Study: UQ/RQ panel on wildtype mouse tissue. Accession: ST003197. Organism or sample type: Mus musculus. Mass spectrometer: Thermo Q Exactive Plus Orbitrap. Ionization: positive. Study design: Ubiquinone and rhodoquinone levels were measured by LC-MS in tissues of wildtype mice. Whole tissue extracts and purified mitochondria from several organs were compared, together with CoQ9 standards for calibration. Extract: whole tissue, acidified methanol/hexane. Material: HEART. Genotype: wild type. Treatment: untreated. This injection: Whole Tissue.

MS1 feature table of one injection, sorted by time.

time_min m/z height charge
4.22 933.679 1.4e4 -
4.22 747.513 1.3e4 -
4.23 781.092 2.4e4 -
4.23 618.480 2.0e4 -
4.23 845.632 2.0e4 -
4.23 767.523 2.0e4 -
4.23 738.618 1.9e4 -
4.23 827.611 1.8e4 -
4.23 929.692 1.5e4 -
4.23 650.531 1.5e4 -
4.23 868.145 1.5e4 -
4.23 881.140 1.4e4 -
4.23 811.540 1.3e4 -
4.23 693.018 1.3e4 -
4.23 663.995 1.1e4 -
4.24 852.628 2.8e4 -
4.24 824.644 2.6e4 -
4.24 861.500 2.6e4 1
4.24 698.539 2.5e4 -
4.24 626.499 2.2e4 -
4.24 774.581 2.1e4 -
4.24 839.648 2.0e4 -
4.24 699.536 1.9e4 -
4.24 727.543 1.8e4 -
4.24 818.605 1.5e4 -
4.24 900.663 1.5e4 -
4.24 671.523 1.4e4 -
4.24 883.281 1.4e4 -
4.24 969.688 1.4e4 -
4.24 631.555 1.3e4 -
4.24 754.622 1.3e4 -
4.24 945.682 1.2e4 -
4.25 835.574 2.6e4 -
4.25 617.470 2.3e4 -
4.25 926.678 2.2e4 -
4.25 925.663 2.1e4 -
4.25 757.586 2.0e4 -
4.25 956.735 1.9e4 -
4.25 604.535 1.7e4 -
4.25 788.626 1.5e4 -
4.25 848.632 1.4e4 -
4.25 946.702 1.3e4 -
4.25 990.708 1.3e4 -
4.26 663.013 2.7e4 -
4.26 785.585 2.4e4 -
4.26 816.643 2.4e4 -
4.26 624.546 2.2e4 -
4.26 908.695 1.9e4 -
4.26 750.543 1.8e4 -
4.26 705.500 1.7e4 -
4.26 874.636 1.6e4 -
4.26 631.469 1.6e4 -
4.26 844.636 1.6e4 -
4.26 863.620 1.4e4 -
4.26 766.069 1.3e4 -
4.26 957.717 1.3e4 -
4.27 645.516 2.9e4 -
4.27 652.551 2.7e4 -
4.27 829.630 2.3e4 1
4.27 820.615 2.1e4 -
4.27 729.551 2.1e4 -
4.27 715.560 2.1e4 -
4.27 773.591 2.0e4 -
4.27 741.564 2.0e4 -
4.27 622.548 2.0e4 -
4.27 842.655 1.9e4 -
4.27 713.444 1.8e4 1
4.27 882.283 1.6e4 -
4.27 696.589 1.6e4 -
4.27 906.676 1.4e4 -
4.27 825.666 1.4e4 -
4.28 655.382 2.7e4 1
4.28 643.363 2.6e4 -
4.28 879.594 2.5e4 -
4.28 770.608 2.4e4 -
4.28 649.435 2.1e4 -
4.28 894.717 2.1e4 -
4.28 713.549 1.8e4 -
4.28 886.699 1.6e4 -
4.28 757.469 1.5e4 -
4.28 923.625 1.4e4 -
4.28 899.649 1.4e4 -
4.28 951.671 1.4e4 -
4.28 670.413 1.4e4 -
4.28 952.700 1.4e4 -
4.28 968.696 1.2e4 -
4.29 687.384 2.6e4 -
4.29 796.656 2.5e4 -
4.29 701.539 2.2e4 -
4.29 630.620 2.2e4 -
4.29 892.683 1.6e4 -
4.29 721.568 1.4e4 -
4.29 803.586 1.4e4 -
4.30 771.610 2.9e4 -
4.30 601.479 2.8e4 -
4.30 867.693 2.7e4 -
4.30 910.694 2.7e4 -
4.30 731.409 2.2e4 -
4.30 757.595 2.2e4 -
4.30 784.597 2.0e4 -
4.30 738.636 1.9e4 -
4.30 660.497 1.8e4 -
4.30 882.689 1.7e4 -
4.30 630.503 1.7e4 -
4.30 902.676 1.6e4 -
4.30 650.553 1.6e4 -
4.30 803.596 1.4e4 -
4.30 930.694 1.2e4 -
4.30 932.682 1.2e4 -
4.30 698.028 1.1e4 -
4.31 629.516 2.0e4 -
4.31 832.628 2.0e4 -
4.31 789.519 2.0e4 -
4.31 654.577 1.5e4 -
4.31 651.546 1.4e4 -
4.31 973.714 1.3e4 -
4.31 927.704 1.3e4 -
4.31 668.603 1.3e4 -
4.31 967.657 1.2e4 -
4.31 958.729 1.1e4 -
4.32 913.727 2.3e4 -
4.32 695.593 1.3e4 -
4.32 666.450 1.2e4 -
4.33 756.595 2.0e4 -
4.33 635.454 1.8e4 -
4.33 751.520 1.6e4 -
4.33 793.547 1.6e4 -
4.33 693.011 1.4e4 -
4.34 897.748 2.5e4 -
4.34 713.435 2.3e4 1
4.34 937.739 2.1e4 -
4.34 629.502 2.0e4 -
4.34 642.211 1.7e4 -
4.34 943.716 1.3e4 -
4.34 877.603 1.3e4 -
4.36 622.539 2.1e4 -
4.36 781.221 2.1e4 -
4.36 829.617 2.0e4 -
4.36 834.587 1.9e4 -
4.36 797.163 1.7e4 -
4.36 926.719 1.6e4 -
4.36 931.685 1.6e4 -
4.36 854.702 1.4e4 -
4.36 751.057 1.3e4 -
4.36 812.646 1.3e4 -
4.36 609.563 1.2e4 -
4.36 625.560 1.1e4 -
4.37 680.585 2.1e4 -
4.37 731.559 2.0e4 -
4.37 631.470 1.4e4 -
4.37 900.671 1.3e4 -
4.37 848.623 1.2e4 -
4.37 780.077 1.2e4 -
4.38 775.579 2.8e4 -
4.38 907.662 2.5e4 -
4.38 818.473 2.4e4 -
4.38 936.721 2.2e4 -
4.38 905.647 1.8e4 -
4.38 940.749 1.7e4 -
4.38 755.582 1.7e4 -
4.38 873.641 1.5e4 1
4.38 773.581 1.4e4 -
4.38 889.647 1.4e4 -
4.38 602.450 1.3e4 -
4.38 626.393 1.3e4 -
4.38 944.706 1.2e4 -
4.38 916.695 1.1e4 -
4.39 762.566 1.1e4 -
4.40 921.734 2.5e4 -
4.40 858.661 1.9e4 -
4.40 656.226 1.8e4 -
4.40 796.671 1.7e4 -
4.40 615.490 1.7e4 -
4.40 831.627 1.6e4 -
4.40 853.699 1.3e4 -
4.40 711.560 1.3e4 -
4.41 810.678 2.4e4 -
4.41 623.385 2.1e4 1
4.41 866.688 2.0e4 -
4.41 887.685 2.0e4 -
4.41 724.495 2.0e4 -
4.41 908.718 1.7e4 -
4.41 676.530 1.7e4 2
4.41 724.635 1.5e4 -
4.41 847.615 1.2e4 -
4.41 860.659 1.1e4 -
4.42 766.511 2.6e4 -
4.42 703.573 2.5e4 -
4.42 678.580 2.4e4 1
4.42 882.711 2.1e4 -
4.42 698.545 2.1e4 2
4.42 913.740 2.0e4 -
4.42 941.739 1.9e4 -
4.42 713.567 1.8e4 -
4.42 811.656 1.7e4 -
4.42 650.566 1.6e4 1
4.42 923.196 1.6e4 -
4.42 606.545 1.4e4 -
4.42 675.502 1.4e4 -
4.42 906.703 1.2e4 -
4.43 894.174 2.6e4 -
4.43 852.687 2.5e4 -
4.43 711.446 2.4e4 -
4.43 631.565 2.1e4 -
4.43 738.653 2.0e4 -
4.43 886.692 1.8e4 -
4.43 656.524 1.7e4 -
4.43 928.739 1.6e4 -
4.43 828.652 1.5e4 -
4.43 789.621 1.5e4 -
4.43 878.725 1.3e4 -
4.43 881.714 1.2e4 -
4.44 689.529 2.3e4 -
4.44 814.663 1.9e4 -
4.44 753.495 1.9e4 -
4.44 632.648 1.9e4 -
4.44 687.395 1.8e4 -
4.44 923.746 1.8e4 -
4.44 938.736 1.7e4 -
4.44 696.628 1.7e4 -
4.44 925.723 1.4e4 -
4.44 695.609 1.4e4 -
4.44 681.602 1.3e4 -
4.44 671.554 1.1e4 -
4.45 883.685 2.7e4 -
4.45 699.407 2.3e4 1
4.45 616.468 2.3e4 -
4.45 654.503 1.9e4 -
4.45 605.531 1.5e4 -
4.45 710.621 1.1e4 -
4.46 769.585 2.2e4 -
4.46 645.507 1.5e4 -
4.47 857.678 2.0e4 -
4.47 796.540 1.9e4 -
4.47 731.409 1.7e4 -
4.47 810.535 1.6e4 -
4.47 628.603 1.3e4 -
4.49 907.675 2.6e4 -
4.49 716.232 2.5e4 -
4.49 657.531 2.2e4 -
4.50 692.612 2.4e4 -
4.50 748.527 1.9e4 -
4.50 649.588 1.7e4 -
4.50 621.548 1.5e4 -
4.50 707.620 1.3e4 -
4.50 762.664 1.1e4 -
4.51 874.616 2.8e4 -
4.51 810.693 2.7e4 -
4.51 638.657 2.6e4 -
4.51 827.630 2.6e4 -
4.51 778.671 2.4e4 -
4.51 733.401 2.3e4 -
4.51 737.647 2.2e4 -
4.51 996.800 2.0e4 -
4.51 767.518 1.7e4 -
4.51 709.638 1.7e4 -
4.51 739.651 1.7e4 -
4.51 693.605 1.6e4 -
4.51 821.705 1.5e4 -
4.51 988.755 1.5e4 -
4.51 822.580 1.5e4 -
4.51 906.757 1.5e4 -
4.51 711.636 1.3e4 -
4.52 629.553 2.8e4 -
4.52 693.463 2.8e4 -
4.52 713.587 2.8e4 -
4.52 892.698 2.8e4 -
4.52 846.620 2.7e4 -
4.52 976.763 2.6e4 -
4.52 873.651 2.5e4 -
4.52 862.610 2.4e4 -
4.52 735.506 2.4e4 -
4.52 809.554 2.3e4 -
4.52 675.493 2.3e4 -
4.52 940.736 2.3e4 -
4.52 965.724 2.1e4 -
4.52 662.578 2.1e4 -
4.52 765.662 2.0e4 -
4.52 683.536 2.0e4 -
4.52 637.586 2.0e4 -
4.52 956.727 1.9e4 -
4.52 613.518 1.9e4 -
4.52 966.784 1.8e4 -
4.52 695.643 1.8e4 -
4.52 671.456 1.7e4 -
4.52 982.744 1.6e4 -
4.52 676.599 1.5e4 -
4.52 735.645 1.2e4 -
4.53 733.535 2.8e4 -
4.53 972.750 2.8e4 -
4.53 726.589 2.7e4 -
4.53 668.522 2.7e4 -
4.53 876.790 2.6e4 -
4.53 964.786 2.5e4 -
4.53 694.459 2.5e4 -
4.53 947.737 2.4e4 -
4.53 974.739 2.4e4 1
4.53 929.688 2.4e4 -
4.53 806.571 2.4e4 -
4.53 619.425 2.4e4 -
4.53 934.720 2.3e4 -
4.53 674.503 2.3e4 -
4.53 968.752 2.2e4 -
4.53 971.731 2.2e4 -
4.53 671.577 2.1e4 -
4.53 973.739 2.1e4 -
4.53 990.743 2.0e4 -
4.53 679.600 2.0e4 -
4.53 669.543 1.9e4 -
4.53 848.758 1.8e4 -
4.53 747.529 1.7e4 -
4.53 854.712 1.7e4 -
4.53 833.436 1.6e4 -
4.53 637.394 1.5e4 -
4.53 627.538 1.4e4 -
4.54 942.718 2.8e4 -
4.54 718.536 2.8e4 -
4.54 902.654 2.8e4 -
4.54 720.531 2.8e4 -
4.54 849.602 2.5e4 -
4.54 640.593 2.5e4 -
4.54 863.606 2.2e4 -
4.54 951.684 2.1e4 -
4.54 657.525 2.1e4 -
4.54 980.805 2.1e4 -
4.54 744.449 2.0e4 -
4.54 623.588 2.0e4 -
4.54 779.678 1.8e4 -
4.54 997.768 1.7e4 -
4.54 983.703 1.7e4 -
4.54 703.600 1.6e4 -
4.54 697.639 1.3e4 -
4.54 704.515 1.2e4 -
4.55 736.670 2.9e4 -
4.55 769.589 2.9e4 -
4.55 788.648 2.7e4 -
4.55 806.698 2.4e4 1
4.55 741.613 2.1e4 -
4.55 836.725 2.1e4 -
4.55 650.448 1.8e4 -
4.55 668.626 1.7e4 1
4.55 677.600 1.5e4 -
4.55 693.614 1.4e4 -
4.55 636.639 1.4e4 -
4.55 734.648 1.2e4 -
4.55 651.612 1.2e4 -
4.55 982.278 1.2e4 1
4.56 952.783 2.7e4 -
4.56 648.581 2.6e4 -
4.56 656.534 2.4e4 -
4.56 878.759 2.0e4 -
4.56 723.656 1.7e4 -
4.56 749.654 1.1e4 -
4.57 841.682 2.5e4 -
4.57 978.781 2.5e4 1
4.57 753.506 1.9e4 -
4.57 946.753 1.9e4 -
4.57 834.733 1.8e4 -
4.57 674.605 1.5e4 -
4.58 907.667 2.6e4 -
4.58 723.498 2.5e4 -
4.58 663.590 2.2e4 -
4.58 731.423 2.2e4 -
4.58 850.742 2.1e4 -
4.58 664.600 1.9e4 -
4.59 732.658 1.8e4 -
4.59 658.510 1.7e4 -
4.59 797.656 1.4e4 -
4.59 817.591 1.3e4 -
4.59 684.562 1.2e4 -
4.60 650.608 2.1e4 -
4.60 790.695 1.9e4 -
4.60 675.603 1.3e4 -
4.60 655.570 1.1e4 -
4.61 631.555 2.7e4 -
4.61 787.590 1.9e4 -
4.61 770.620 1.9e4 -
4.61 666.638 1.7e4 -
4.61 748.679 1.1e4 -
4.62 864.741 2.4e4 -
4.62 721.655 2.1e4 -
4.62 769.469 1.5e4 -
4.63 658.506 2.1e4 1
4.63 688.516 1.3e4 -
4.64 855.677 2.3e4 -
4.64 716.547 1.9e4 -
4.64 927.720 1.9e4 -
4.65 859.688 2.8e4 -
4.65 863.617 2.7e4 -
4.65 642.510 2.7e4 1
4.65 632.633 2.5e4 -
4.65 677.467 2.3e4 -
4.65 866.715 2.0e4 -
4.65 632.555 1.2e4 -
4.66 836.719 2.6e4 -
4.66 938.749 2.6e4 -
4.66 931.698 2.2e4 -
4.66 804.688 2.0e4 -
4.66 779.552 1.8e4 -
4.66 689.511 1.7e4 -
